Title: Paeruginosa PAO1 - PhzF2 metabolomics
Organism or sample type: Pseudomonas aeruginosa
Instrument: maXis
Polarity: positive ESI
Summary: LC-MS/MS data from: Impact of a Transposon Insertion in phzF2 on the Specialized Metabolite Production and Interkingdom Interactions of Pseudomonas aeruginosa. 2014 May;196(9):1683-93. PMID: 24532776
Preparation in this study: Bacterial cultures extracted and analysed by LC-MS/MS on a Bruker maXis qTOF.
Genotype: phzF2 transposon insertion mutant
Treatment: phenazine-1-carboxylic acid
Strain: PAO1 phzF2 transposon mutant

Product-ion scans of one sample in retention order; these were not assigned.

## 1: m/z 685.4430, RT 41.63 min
226.9532:10 269.2469:5 281.0074:5 294.9331:5 344.2146:6 355.0597:5 431.3133:5 511.3616:5 566.8932:5 608.4026:5 617.5007:6 620.5170:4 681.6119:5 683.4905:7 685.4356:100

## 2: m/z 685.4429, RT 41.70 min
106.9512:5 158.9635:6 174.9582:7 226.1327:6 226.9507:9 226.9767:5 270.9744:6 319.2260:5 349.1820:5 383.3296:6 401.9369:6 430.9224:11 431.9073:7 432.3289:6 468.0088:9 618.5229:4 681.5755:5 682.6038:5 683.6722:6 685.4399:100

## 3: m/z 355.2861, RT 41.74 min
103.0121:53 106.0861:100 296.3055:56 340.3549:50

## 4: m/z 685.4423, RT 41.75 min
158.9665:67 226.9494:100 317.2115:39 346.2493:51 362.9325:35 363.2962:39 430.0989:53 485.4034:39 549.3146:53 572.2064:41 613.4089:39 617.5050:33 619.5276:61 681.5529:73 682.5559:29 682.6234:33

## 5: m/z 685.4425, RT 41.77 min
115.0754:5 158.9659:5 226.9544:6 265.9647:5 268.9726:6 288.1988:5 362.9245:4 396.3203:5 409.2776:6 413.2212:5 414.2970:5 481.2774:5 603.0482:5 669.5229:5 683.4500:5 685.4369:100

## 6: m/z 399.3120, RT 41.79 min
129.9888:4 135.1126:5 184.0761:4 261.1424:4 265.0999:4 282.1285:4 283.2618:4 307.0952:4 311.2955:6 340.3511:7 357.2061:4 399.3077:100

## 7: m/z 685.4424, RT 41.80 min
117.0915:7 175.1332:6 226.9501:19 245.0494:7 265.9650:10 302.2052:7 311.2548:15 316.1898:7 393.2906:6 430.8997:6 617.4946:6 619.5230:9 644.5911:6 683.4257:5 685.4348:100

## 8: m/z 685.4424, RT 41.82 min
158.9655:7 226.9521:8 291.1541:6 312.2583:5 326.2108:7 445.2714:6 501.4693:6 504.2293:6 619.5015:7 620.4246:6 637.2878:6 665.4665:6 682.5219:7 685.4376:100

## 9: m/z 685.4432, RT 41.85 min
137.0102:6 226.9514:6 227.0266:7 265.9666:6 270.9765:7 309.9915:6 396.9240:7 417.2668:6 549.3038:6 619.5299:9 621.3223:5 683.4166:6 685.4358:100

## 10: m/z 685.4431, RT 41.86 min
137.0128:8 226.9486:14 362.9163:6 391.2977:9 617.5200:10 682.5553:7 682.5887:11 685.4377:100

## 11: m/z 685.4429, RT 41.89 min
166.1271:7 226.9490:6 265.1106:5 327.1568:5 481.2551:8 511.3772:5 617.5243:5 619.5272:4 685.4396:100

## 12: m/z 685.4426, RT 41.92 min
134.9995:6 158.9669:5 219.2064:6 226.9574:5 261.2230:6 274.9444:6 411.2008:4 434.8918:5 617.5048:4 618.4993:6 619.5176:4 621.5126:4 683.5246:5 685.4385:100

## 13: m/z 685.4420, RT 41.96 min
151.1483:5 158.9718:6 162.0148:5 168.0659:5 226.9435:5 265.9650:4 279.0093:5 431.9345:5 609.3799:3 613.4955:5 618.5293:7 620.5192:3 643.5914:5 682.5247:4 683.4301:4 685.4336:100

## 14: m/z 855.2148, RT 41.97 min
135.0008:20 158.9593:34 184.0744:100 223.0546:20 226.9525:27 239.0927:38 242.9231:26 244.9315:24 281.0490:21 297.0822:18 301.0648:20 333.9534:19 355.0695:59 356.0643:30 357.0490:19 357.0731:34 359.0200:28 360.0288:20 361.0284:26 362.9082:18 371.1066:40 372.1003:30 373.0835:19 378.8983:48 378.9843:18 430.0841:19 430.9172:28 432.0909:20 446.1169:20 498.8975:19 505.1277:18 513.3569:20 585.2872:19 709.5153:19 790.4974:19 853.1843:25

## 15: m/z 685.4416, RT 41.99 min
177.1206:7 226.9514:7 294.6832:7 295.1988:6 362.9305:10 391.3104:7 437.2672:5 476.2931:6 556.8647:8 566.8708:7 615.5215:7 617.5196:8 685.4361:100

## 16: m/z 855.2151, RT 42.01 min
184.0741:23 185.0815:4 223.0690:4 226.9498:7 243.9391:4 264.1310:4 282.0566:4 299.0661:8 310.9174:4 355.0812:5 355.2079:5 356.0717:4 358.0844:5 359.0322:4 360.0360:7 361.0252:4 362.9201:8 372.1091:8 373.0992:13 374.1118:6 378.9058:5 385.2389:4 397.2381:4 429.0867:11 430.0840:5 430.9133:6 431.0950:4 431.9231:4 432.0719:4 445.1070:5 446.1212:8 447.9080:4 518.9557:4 521.1322:4 853.5940:5 855.2076:100

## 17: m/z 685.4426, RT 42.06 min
226.9488:6 228.9566:7 236.2069:7 265.1098:7 307.2314:7 434.8877:6 455.3045:7 617.4999:6 619.5233:11 683.4280:5 683.6089:6 685.4387:100

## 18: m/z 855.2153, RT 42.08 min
147.0647:3 184.0760:10 203.0701:4 210.0196:3 223.0613:4 226.9509:9 242.9217:6 243.9443:5 285.0103:6 287.0161:3 287.1508:3 289.2505:4 294.9478:4 298.8071:3 299.0867:5 300.0615:3 302.0744:3 310.9115:7 342.0164:3 355.0706:8 356.0677:7 357.0664:4 359.0505:5 362.9309:5 371.1037:14 372.1053:6 373.0988:6 429.0869:5 430.0973:4 431.0986:5 445.1316:4 448.1081:3 537.9219:3 718.5854:4 853.1723:7 855.2092:100

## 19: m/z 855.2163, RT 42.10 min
167.0558:3 184.0746:13 223.0633:3 224.0641:3 226.9527:4 242.9289:3 244.9285:3 284.9985:3 294.9405:2 296.9437:3 297.0842:6 302.0779:3 310.9154:2 312.0497:3 352.9504:3 355.0706:15 356.0684:5 357.0708:8 359.0320:2 362.9287:4 371.1045:5 372.1025:4 373.1017:7 374.1039:8 378.9149:4 429.0972:4 431.0810:6 432.0909:5 433.0832:5 446.1277:3 447.1316:3 447.9062:3 472.9662:3 504.1047:3 853.1773:3 855.2100:100

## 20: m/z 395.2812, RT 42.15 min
102.0884:5 184.0755:5 207.1307:6 211.1289:15 349.2468:5 393.2124:100 395.2772:21

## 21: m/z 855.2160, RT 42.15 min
148.0027:2 149.0472:2 175.0361:2 184.0724:5 193.0831:2 221.0857:2 223.0628:2 224.0640:2 226.9494:4 240.1010:2 270.9859:2 281.0524:3 283.0581:2 294.9319:2 297.0884:2 302.0521:3 310.9007:3 355.0680:6 356.0749:3 357.0611:8 361.0306:2 371.0991:5 372.1016:3 373.1018:4 376.0703:2 376.1050:3 379.9168:3 429.0915:4 430.9082:5 447.9247:2 498.9122:3 505.1018:4 515.8732:2 566.8894:3 853.1686:4 855.2085:100

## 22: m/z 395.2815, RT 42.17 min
211.1291:18 393.2104:100

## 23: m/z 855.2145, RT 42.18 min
184.0735:5 185.0778:2 221.0856:3 223.0616:2 226.0415:2 226.9548:4 268.0055:2 282.0530:2 297.0831:3 298.0958:2 299.0600:3 301.0587:3 355.0697:7 356.0732:5 357.0662:4 361.0290:3 362.9297:4 371.1048:5 372.1022:3 373.1031:3 375.0860:2 379.9166:2 415.0632:2 429.0970:3 430.0908:3 431.0812:5 445.1158:2 447.1202:2 448.1204:3 449.1269:2 498.8763:4 546.3567:2 582.8517:2 846.7659:2 853.1436:2 855.2097:100

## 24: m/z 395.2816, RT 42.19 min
211.1258:6 227.2063:6 242.2876:5 327.3506:6 393.0866:5 393.2117:100 395.2782:29

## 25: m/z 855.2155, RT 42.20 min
90.9808:2 158.9640:4 223.0653:2 225.0535:2 226.0496:2 226.9506:5 243.9525:2 297.0934:2 298.0752:2 299.0642:5 300.0819:3 301.0649:3 310.9269:2 311.9269:2 355.0717:5 356.0715:6 357.0693:5 358.0698:3 361.0352:2 362.9296:3 371.1025:5 372.0951:3 373.0972:4 375.0934:2 378.9064:3 429.1078:3 430.0866:4 430.9143:3 431.0895:3 445.1334:3 446.1324:2 446.8912:2 447.1247:2 837.6155:2 853.1986:3 855.2086:100

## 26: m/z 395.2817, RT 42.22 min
104.9900:6 207.1337:4 211.1311:6 352.3949:7 379.3158:5 380.2940:6 393.2133:100 393.2747:6 395.2770:35

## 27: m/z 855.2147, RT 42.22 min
158.9605:2 175.9427:2 184.0741:3 223.0660:2 226.9555:4 227.9567:2 270.9736:3 281.0578:2 285.0126:2 294.9413:2 299.0683:2 301.0543:3 342.0273:3 355.0667:8 356.0689:6 357.0723:7 358.0763:3 360.0445:2 362.9361:3 371.1043:7 372.1003:3 373.0990:10 374.0804:3 374.1190:2 375.0619:2 378.9041:3 429.0926:2 431.0884:5 432.0860:2 446.1242:3 447.9066:2 504.0901:2 505.1152:2 853.1576:2 853.6952:2 855.2088:100

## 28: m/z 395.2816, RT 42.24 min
150.0148:5 164.0724:5 211.1292:16 347.3837:5 393.2104:100 393.2815:5

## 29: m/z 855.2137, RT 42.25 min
184.0727:8 223.0621:3 224.0594:2 226.9504:2 265.9652:2 281.0526:3 284.0453:2 294.9425:2 297.0883:2 300.0591:4 301.0555:3 311.2946:2 343.0097:2 355.0711:4 356.0685:3 357.0722:5 358.0644:4 359.0329:2 359.9814:2 360.0326:3 371.1041:7 372.0979:2 374.1021:2 375.0933:4 385.2722:2 431.0874:3 446.8909:2 483.3047:2 498.8955:3 515.8911:2 543.9426:2 587.2797:2 648.3379:2 671.0688:2 853.1780:3 855.2074:100

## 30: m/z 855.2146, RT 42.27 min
158.9623:2 184.0717:6 207.0381:2 225.0575:2 226.9539:2 242.9275:3 287.0047:2 297.0836:4 299.0565:2 355.0659:4 356.0690:8 357.0724:3 358.0585:2 360.0263:3 371.1017:4 372.0906:4 373.0971:3 375.0898:2 378.9041:3 429.0942:3 430.0988:2 431.0779:3 432.0886:2 433.0977:2 445.1034:2 446.1192:2 446.8897:3 447.1152:3 481.2896:2 498.8965:2 505.0978:2 505.1381:2 638.8568:2 853.1485:2 853.1968:2 855.2057:100
